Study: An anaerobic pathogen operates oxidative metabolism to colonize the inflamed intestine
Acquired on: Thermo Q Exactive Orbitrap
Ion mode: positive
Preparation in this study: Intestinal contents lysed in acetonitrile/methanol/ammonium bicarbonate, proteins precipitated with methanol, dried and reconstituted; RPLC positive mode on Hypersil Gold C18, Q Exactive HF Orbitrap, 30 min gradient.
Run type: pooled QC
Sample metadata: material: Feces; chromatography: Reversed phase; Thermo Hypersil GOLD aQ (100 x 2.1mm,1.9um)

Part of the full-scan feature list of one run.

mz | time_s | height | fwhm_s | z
264.071 | 68 | 2.4e6 | 6 | -
362.176 | 68 | 2.0e6 | 5 | -
184.060 | 68 | 1.9e6 | 3 | -
336.140 | 68 | 1.6e6 | 4 | -
333.140 | 68 | 1.6e6 | 9 | -
296.099 | 68 | 1.4e6 | 3 | -
222.088 | 68 | 1.1e6 | 3 | -
312.083 | 68 | 8.7e5 | 3 | -
231.170 | 68 | 8.0e5 | 2 | -
125.071 | 68 | 7.4e5 | 3 | -
493.141 | 68 | 6.9e5 | 4 | -
246.181 | 68 | 2.9e6 | 2 | -
305.134 | 68 | 2.8e6 | 6 | -
252.171 | 68 | 2.0e6 | 2 | -
323.181 | 68 | 1.4e6 | 2 | -
95.061 | 68 | 1.1e6 | 2 | -
130.602 | 69 | 5.2e6 | 4 | -
104.107 | 69 | 4.7e6 | 5 | -
282.119 | 69 | 8.9e5 | 2 | -
220.118 | 69 | 6.7e5 | 7 | -
217.130 | 69 | 5.0e6 | 2 | 1
174.087 | 69 | 3.9e6 | 3 | -
228.098 | 69 | 2.4e6 | 3 | -
173.129 | 69 | 1.4e6 | 2 | -
374.203 | 69 | 1.3e6 | 2 | -
520.188 | 69 | 1.3e6 | 3 | -
217.155 | 69 | 1.0e6 | 2 | -
506.173 | 69 | 9.1e5 | 5 | -
345.104 | 69 | 7.2e5 | 6 | -
206.102 | 69 | 2.3e6 | 8 | -
455.188 | 69 | 8.8e5 | 2 | -
172.097 | 69 | 7.1e5 | 4 | -
286.150 | 69 | 6.7e5 | 3 | -
315.166 | 69 | 6.6e5 | 6 | -
277.139 | 69 | 4.6e6 | 2 | 1
292.103 | 69 | 3.9e6 | 3 | 1
348.176 | 69 | 3.8e6 | 2 | 1
391.146 | 69 | 2.9e6 | 8 | -
255.134 | 69 | 2.8e6 | 2 | 1
246.145 | 69 | 2.1e6 | 2 | -
102.091 | 69 | 2.1e6 | 4 | -
86.097 | 69 | 1.4e6 | 4 | -
284.099 | 69 | 1.3e6 | 2 | -
368.155 | 69 | 1.2e6 | 3 | -
105.068 | 69 | 1.2e6 | 2 | -
228.146 | 69 | 1.0e6 | 2 | -
158.081 | 69 | 9.9e5 | 8 | -
121.040 | 69 | 8.6e5 | 2 | -
194.631 | 69 | 6.9e5 | 3 | -
288.203 | 70 | 4.3e6 | 2 | 1
306.129 | 70 | 4.1e6 | 3 | 1
260.160 | 70 | 4.1e6 | 2 | 1
264.108 | 70 | 3.1e6 | 3 | 1
507.157 | 70 | 2.9e6 | 2 | -
144.605 | 70 | 2.8e6 | 2 | -
421.156 | 70 | 2.5e6 | 2 | -
364.135 | 70 | 2.2e6 | 3 | 1
331.161 | 70 | 1.9e6 | 4 | -
386.166 | 70 | 1.8e6 | 3 | -
363.151 | 70 | 1.8e6 | 2 | -
359.192 | 70 | 1.4e6 | 2 | -
405.162 | 70 | 1.2e6 | 2 | -
224.139 | 70 | 1.2e6 | 3 | -
331.125 | 70 | 1.2e6 | 6 | -
449.152 | 70 | 1.2e6 | 3 | -
166.121 | 70 | 1.0e6 | 2 | -
462.183 | 70 | 9.8e5 | 3 | -
282.064 | 70 | 9.1e5 | 3 | -
360.176 | 70 | 8.6e5 | 2 | -
309.129 | 70 | 7.7e5 | 3 | -
389.130 | 70 | 7.3e5 | 3 | -
378.150 | 70 | 6.8e5 | 3 | -
274.103 | 70 | 2.9e6 | 2 | 1
233.113 | 70 | 2.6e6 | 4 | -
290.135 | 70 | 2.2e6 | 3 | -
275.124 | 70 | 2.1e6 | 3 | -
203.139 | 70 | 1.6e6 | 3 | -
478.179 | 70 | 1.4e6 | 2 | -
345.176 | 70 | 1.2e6 | 2 | -
274.187 | 70 | 1.1e6 | 2 | -
347.156 | 70 | 1.1e6 | 3 | -
385.124 | 70 | 9.8e5 | 2 | -
261.144 | 70 | 9.6e5 | 3 | -
338.074 | 70 | 8.6e5 | 2 | -
393.162 | 70 | 8.5e5 | 3 | -
275.135 | 70 | 8.3e5 | 2 | -
238.092 | 70 | 8.0e5 | 4 | -
188.116 | 70 | 8.0e5 | 2 | -
404.214 | 70 | 7.0e5 | 2 | -
370.197 | 70 | 6.7e5 | 2 | -
420.173 | 70 | 6.6e5 | 6 | -
219.134 | 70 | 4.7e6 | 2 | 1
230.114 | 70 | 3.2e6 | 2 | 1
301.151 | 70 | 3.1e6 | 3 | 1
203.103 | 70 | 3.1e6 | 2 | -
446.152 | 70 | 1.7e6 | 2 | 1
308.170 | 70 | 1.3e6 | 2 | -
273.119 | 70 | 1.1e6 | 3 | -
155.081 | 70 | 1.1e6 | 2 | -
180.100 | 70 | 1.1e6 | 2 | -
203.114 | 70 | 7.0e5 | 2 | -
130.098 | 70 | 5.2e6 | 2 | -
190.119 | 70 | 1.2e6 | 2 | -
128.082 | 70 | 8.3e5 | 3 | -
195.123 | 70 | 7.9e5 | 2 | -
162.076 | 70 | 4.4e6 | 3 | 1
156.066 | 70 | 4.1e6 | 3 | -
145.134 | 70 | 3.9e6 | 2 | -
280.139 | 70 | 2.0e6 | 3 | -
186.113 | 70 | 1.3e6 | 2 | -
302.135 | 70 | 1.3e6 | 3 | -
244.129 | 70 | 1.2e6 | 3 | -
303.155 | 70 | 1.1e6 | 3 | -
335.128 | 70 | 1.0e6 | 2 | -
125.130 | 71 | 1.5e6 | 2 | -
375.151 | 71 | 7.4e5 | 4 | -
192.160 | 71 | 7.1e5 | 3 | -
247.129 | 71 | 4.0e6 | 2 | 1
204.123 | 71 | 5.0e6 | 4 | 1
190.107 | 71 | 3.8e6 | 5 | -
218.102 | 71 | 8.0e5 | 3 | -
254.077 | 71 | 7.7e5 | 3 | -
231.134 | 72 | 1.3e6 | 3 | -
215.139 | 72 | 1.1e6 | 2 | -
231.098 | 72 | 2.0e6 | 3 | -
356.155 | 72 | 1.8e6 | 8 | 1
256.093 | 72 | 2.2e6 | 2 | 1
188.092 | 72 | 2.9e6 | 5 | 1
291.082 | 72 | 8.0e5 | 3 | -
113.034 | 73 | 2.1e6 | 3 | -
254.125 | 73 | 1.2e6 | 5 | -
98.512 | 74 | 1.1e6 | 13 | -
259.129 | 74 | 3.5e6 | 3 | 1
274.092 | 74 | 2.9e6 | 4 | 1
176.055 | 75 | 8.3e5 | 3 | -
208.064 | 76 | 2.3e6 | 4 | 1
256.129 | 76 | 8.0e5 | 4 | -
153.041 | 76 | 7.9e5 | 3 | -
334.113 | 77 | 6.7e5 | 4 | -
140.034 | 77 | 1.1e6 | 7 | 1
168.066 | 77 | 2.4e6 | 12 | -
291.082 | 77 | 6.8e5 | 4 | -
141.959 | 78 | 7.9e5 | 12 | -
289.139 | 78 | 7.3e5 | 4 | 1
303.119 | 78 | 4.3e6 | 3 | 1
133.032 | 79 | 2.1e6 | 3 | 1
72.081 | 79 | 4.7e6 | 5 | -
113.964 | 79 | 8.1e5 | 13 | -
80.131 | 80 | 1.8e6 | 2 | -
393.286 | 80 | 9.7e5 | 3 | 1
119.090 | 81 | 2.3e6 | 3 | -
222.656 | 81 | 9.2e5 | 3 | -
228.146 | 81 | 6.9e5 | 5 | -
392.130 | 81 | 2.5e6 | 4 | 1
303.155 | 82 | 1.5e6 | 3 | -
282.120 | 82 | 2.9e6 | 2 | 1
274.103 | 82 | 1.4e6 | 4 | 1
417.187 | 82 | 1.2e6 | 2 | -
284.099 | 83 | 9.8e5 | 2 | -
105.068 | 83 | 3.8e6 | 2 | -
156.066 | 83 | 3.4e6 | 1 | -
365.139 | 83 | 2.0e6 | 2 | 1
158.118 | 83 | 8.8e5 | 3 | -
275.124 | 83 | 7.9e5 | 4 | -
321.129 | 83 | 4.6e6 | 2 | 1
334.124 | 83 | 3.9e6 | 2 | 1
128.071 | 83 | 1.5e6 | 3 | -
421.156 | 83 | 1.0e6 | 2 | -
259.104 | 83 | 8.6e5 | 2 | -
360.176 | 83 | 7.6e5 | 3 | -
349.135 | 83 | 7.1e5 | 2 | -
173.129 | 83 | 2.4e6 | 2 | -
264.134 | 83 | 2.0e6 | 2 | 1
190.119 | 83 | 1.3e6 | 3 | -
507.157 | 83 | 1.2e6 | 3 | 1
345.250 | 83 | 7.6e5 | 2 | -
192.160 | 84 | 1.6e6 | 2 | -
478.178 | 84 | 7.0e5 | 3 | -
272.658 | 84 | 1.3e6 | 3 | -
273.174 | 84 | 7.5e5 | 2 | -
415.216 | 84 | 6.8e5 | 2 | -
320.109 | 84 | 6.7e5 | 2 | -
166.072 | 84 | 4.8e6 | 2 | -
175.119 | 84 | 4.7e6 | 2 | -
190.107 | 84 | 4.0e6 | 2 | 1
180.100 | 84 | 3.3e6 | 2 | 2
216.626 | 84 | 2.5e6 | 2 | 2
86.097 | 84 | 2.2e6 | 2 | -
186.118 | 84 | 2.2e6 | 2 | -
102.091 | 84 | 2.1e6 | 2 | -
201.627 | 84 | 2.0e6 | 2 | -
294.689 | 84 | 1.9e6 | 2 | -
343.161 | 84 | 1.7e6 | 3 | -
243.145 | 84 | 1.5e6 | 2 | -
271.152 | 84 | 1.4e6 | 2 | -
202.623 | 84 | 1.2e6 | 2 | -
187.132 | 84 | 1.2e6 | 2 | -
138.043 | 84 | 1.1e6 | 2 | -
385.124 | 84 | 1.1e6 | 2 | -
274.140 | 84 | 1.1e6 | 3 | -
252.145 | 84 | 1.0e6 | 2 | -
214.119 | 84 | 1.0e6 | 2 | -
280.139 | 84 | 1.0e6 | 3 | -
316.684 | 84 | 9.9e5 | 2 | -
373.172 | 84 | 9.7e5 | 2 | -
196.795 | 84 | 8.4e5 | 2 | 3
292.150 | 84 | 8.1e5 | 2 | -
295.158 | 84 | 7.2e5 | 2 | -
243.122 | 84 | 6.9e5 | 2 | -
418.266 | 84 | 6.8e5 | 2 | -
296.161 | 84 | 6.7e5 | 2 | -
88.112 | 84 | 6.6e5 | 1 | -
268.129 | 84 | 6.6e5 | 1 | -
176.092 | 84 | 6.6e5 | 3 | -
174.118 | 84 | 4.9e6 | 2 | 2
188.092 | 84 | 4.3e6 | 2 | -
188.116 | 84 | 3.9e6 | 2 | 2
446.152 | 84 | 3.3e6 | 2 | 1
155.082 | 84 | 3.2e6 | 2 | -
362.086 | 84 | 3.2e6 | 2 | -
244.129 | 84 | 3.0e6 | 2 | -
331.124 | 84 | 2.8e6 | 2 | -
187.624 | 84 | 2.6e6 | 2 | 2
359.192 | 84 | 2.5e6 | 2 | -
254.088 | 84 | 2.5e6 | 2 | -
345.177 | 84 | 2.5e6 | 2 | -
231.134 | 84 | 2.1e6 | 2 | -
296.099 | 84 | 2.1e6 | 2 | -
146.092 | 84 | 2.1e6 | 2 | -
273.119 | 84 | 2.1e6 | 2 | -
286.139 | 84 | 2.0e6 | 2 | -
154.098 | 84 | 2.0e6 | 1 | -
285.156 | 84 | 2.0e6 | 2 | -
202.119 | 84 | 1.7e6 | 2 | -
347.156 | 84 | 1.6e6 | 2 | -
97.076 | 84 | 1.6e6 | 2 | -
320.145 | 84 | 1.5e6 | 2 | -
364.198 | 84 | 1.4e6 | 2 | -
404.214 | 84 | 1.4e6 | 2 | -
356.193 | 84 | 1.4e6 | 2 | -
370.197 | 84 | 1.4e6 | 2 | -
254.077 | 84 | 1.4e6 | 2 | -
227.103 | 84 | 1.3e6 | 2 | -
180.124 | 84 | 1.3e6 | 2 | -
116.071 | 84 | 1.2e6 | 3 | -
168.066 | 84 | 1.2e6 | 2 | -
209.637 | 84 | 1.2e6 | 2 | -
297.145 | 84 | 1.2e6 | 2 | -
391.146 | 84 | 1.1e6 | 2 | -
287.135 | 84 | 1.1e6 | 2 | -
203.139 | 84 | 1.1e6 | 2 | -
231.140 | 84 | 1.1e6 | 2 | -
273.084 | 84 | 1.0e6 | 1 | -
226.071 | 84 | 1.0e6 | 2 | -
202.597 | 84 | 1.0e6 | 2 | -
276.155 | 84 | 9.5e5 | 2 | -
272.124 | 84 | 9.5e5 | 2 | -
287.178 | 84 | 9.5e5 | 2 | -
224.140 | 84 | 9.5e5 | 2 | -
222.645 | 84 | 9.5e5 | 2 | -
171.149 | 84 | 9.4e5 | 2 | -
215.093 | 84 | 9.1e5 | 2 | -
360.140 | 84 | 9.0e5 | 2 | -
319.140 | 84 | 9.0e5 | 2 | -
202.611 | 84 | 9.0e5 | 2 | -
270.156 | 84 | 8.5e5 | 2 | -
218.150 | 84 | 8.3e5 | 2 | -
201.123 | 84 | 8.2e5 | 2 | -
262.140 | 84 | 8.2e5 | 2 | -
316.150 | 84 | 8.0e5 | 2 | -
405.162 | 84 | 7.9e5 | 2 | -
225.632 | 84 | 7.8e5 | 2 | -
298.176 | 84 | 7.8e5 | 2 | -
216.632 | 84 | 7.8e5 | 2 | -
357.140 | 84 | 7.7e5 | 2 | -
245.629 | 84 | 7.5e5 | 2 | -
244.621 | 84 | 7.5e5 | 2 | -
298.114 | 84 | 7.4e5 | 2 | -
278.117 | 84 | 7.3e5 | 1 | -
219.123 | 84 | 7.3e5 | 2 | -
223.634 | 84 | 7.2e5 | 2 | -
178.061 | 84 | 7.0e5 | 1 | -
257.113 | 84 | 7.0e5 | 3 | -
308.177 | 84 | 7.0e5 | 2 | -
218.103 | 84 | 7.0e5 | 2 | -
418.193 | 84 | 6.7e5 | 3 | -
402.246 | 84 | 6.6e5 | 2 | -
244.184 | 84 | 6.6e5 | 2 | -
266.658 | 84 | 6.5e5 | 2 | -
347.229 | 84 | 4.9e6 | 2 | 1
173.140 | 84 | 4.3e6 | 2 | -
374.240 | 84 | 4.1e6 | 2 | 1
317.218 | 84 | 4.0e6 | 2 | 1
331.161 | 84 | 3.5e6 | 2 | -
288.659 | 84 | 3.5e6 | 2 | 2
345.140 | 84 | 3.4e6 | 2 | 1
175.108 | 84 | 3.4e6 | 2 | -
143.118 | 84 | 3.2e6 | 2 | -
388.255 | 84 | 3.2e6 | 2 | 1
302.135 | 84 | 3.2e6 | 2 | -
389.239 | 84 | 3.0e6 | 2 | 1
168.113 | 84 | 2.9e6 | 2 | -
256.129 | 84 | 2.6e6 | 2 | -
286.097 | 84 | 2.6e6 | 1 | -
375.224 | 84 | 2.4e6 | 2 | -
260.197 | 84 | 2.3e6 | 3 | -
290.135 | 84 | 2.3e6 | 2 | -
200.103 | 84 | 2.1e6 | 4 | -
240.098 | 84 | 1.9e6 | 2 | -
414.714 | 84 | 1.8e6 | 2 | -
322.080 | 84 | 1.8e6 | 2 | -
375.151 | 84 | 1.7e6 | 2 | -
258.145 | 84 | 1.7e6 | 2 | -
126.055 | 84 | 1.7e6 | 2 | -
432.173 | 84 | 1.6e6 | 2 | -
157.134 | 84 | 1.4e6 | 2 | -
244.093 | 84 | 1.4e6 | 2 | -
409.182 | 84 | 1.3e6 | 2 | -
309.075 | 84 | 1.3e6 | 2 | -
310.176 | 84 | 1.2e6 | 2 | -
199.108 | 84 | 1.2e6 | 2 | -
439.157 | 84 | 1.2e6 | 1 | -
430.157 | 84 | 1.2e6 | 2 | -
172.120 | 84 | 1.2e6 | 2 | -
174.113 | 84 | 1.2e6 | 2 | -
126.091 | 84 | 1.2e6 | 2 | -
326.182 | 84 | 1.2e6 | 2 | -
210.062 | 84 | 1.1e6 | 2 | -
242.113 | 84 | 1.1e6 | 2 | -
356.155 | 84 | 1.1e6 | 3 | -
348.140 | 84 | 1.1e6 | 2 | -
233.113 | 84 | 1.1e6 | 2 | -
461.272 | 84 | 1.1e6 | 2 | -
338.075 | 84 | 1.1e6 | 2 | -
305.134 | 84 | 1.1e6 | 2 | -
198.087 | 84 | 1.0e6 | 2 | -
402.161 | 84 | 1.0e6 | 2 | -
269.113 | 84 | 1.0e6 | 2 | -
153.066 | 84 | 1.0e6 | 2 | -
384.188 | 84 | 9.9e5 | 3 | -
254.113 | 84 | 9.8e5 | 3 | -
310.140 | 84 | 9.7e5 | 2 | -
260.160 | 84 | 9.2e5 | 2 | -
238.093 | 84 | 9.1e5 | 2 | -
283.140 | 84 | 8.7e5 | 2 | -
407.230 | 84 | 8.7e5 | 2 | -
140.082 | 84 | 8.4e5 | 2 | -
212.092 | 84 | 8.3e5 | 2 | -
315.155 | 84 | 8.1e5 | 2 | -
260.124 | 84 | 8.0e5 | 3 | -
318.166 | 84 | 8.0e5 | 2 | -
194.103 | 84 | 8.0e5 | 2 | -
228.098 | 84 | 7.9e5 | 2 | -
294.118 | 84 | 7.9e5 | 2 | -
302.656 | 84 | 7.8e5 | 1 | -
450.256 | 84 | 7.7e5 | 2 | -
449.152 | 84 | 7.6e5 | 3 | -
273.145 | 84 | 7.5e5 | 4 | -
132.102 | 84 | 7.4e5 | 1 | -
128.107 | 84 | 7.3e5 | 2 | -
176.128 | 84 | 7.2e5 | 1 | -
266.166 | 84 | 7.0e5 | 1 | -
302.098 | 84 | 7.0e5 | 2 | -
332.145 | 84 | 7.0e5 | 3 | -
251.106 | 84 | 7.0e5 | 2 | -
317.183 | 84 | 6.9e5 | 1 | -
403.194 | 84 | 6.9e5 | 2 | -
238.639 | 84 | 6.9e5 | 3 | -
126.066 | 84 | 6.8e5 | 2 | -
287.681 | 84 | 6.8e5 | 2 | -
225.123 | 84 | 6.7e5 | 4 | -
202.629 | 84 | 6.6e5 | 2 | -
140.034 | 85 | 4.4e6 | 2 | -
215.139 | 85 | 3.5e6 | 2 | 1
217.118 | 85 | 3.0e6 | 4 | -
361.244 | 85 | 2.6e6 | 3 | 1
315.166 | 85 | 2.5e6 | 2 | -
384.151 | 85 | 2.3e6 | 2 | 1
208.064 | 85 | 2.1e6 | 2 | -
274.092 | 85 | 2.1e6 | 2 | -
209.127 | 85 | 2.0e6 | 2 | -
144.102 | 85 | 1.9e6 | 2 | -
147.113 | 85 | 1.8e6 | 2 | -
112.039 | 85 | 1.4e6 | 2 | -
318.129 | 85 | 1.4e6 | 3 | -
252.170 | 85 | 1.3e6 | 2 | -
102.055 | 85 | 1.3e6 | 2 | -
171.113 | 85 | 1.3e6 | 2 | -
248.149 | 85 | 1.3e6 | 2 | -
151.058 | 85 | 1.1e6 | 1 | -
238.148 | 85 | 1.1e6 | 3 | -
291.082 | 85 | 1.0e6 | 2 | -
327.130 | 85 | 9.9e5 | 2 | -
227.139 | 85 | 9.7e5 | 2 | -
361.139 | 85 | 8.5e5 | 2 | -
416.177 | 85 | 8.4e5 | 3 | -
435.173 | 85 | 7.9e5 | 2 | -
259.140 | 85 | 7.9e5 | 2 | -
315.130 | 85 | 7.1e5 | 3 | -
317.161 | 85 | 7.0e5 | 2 | -
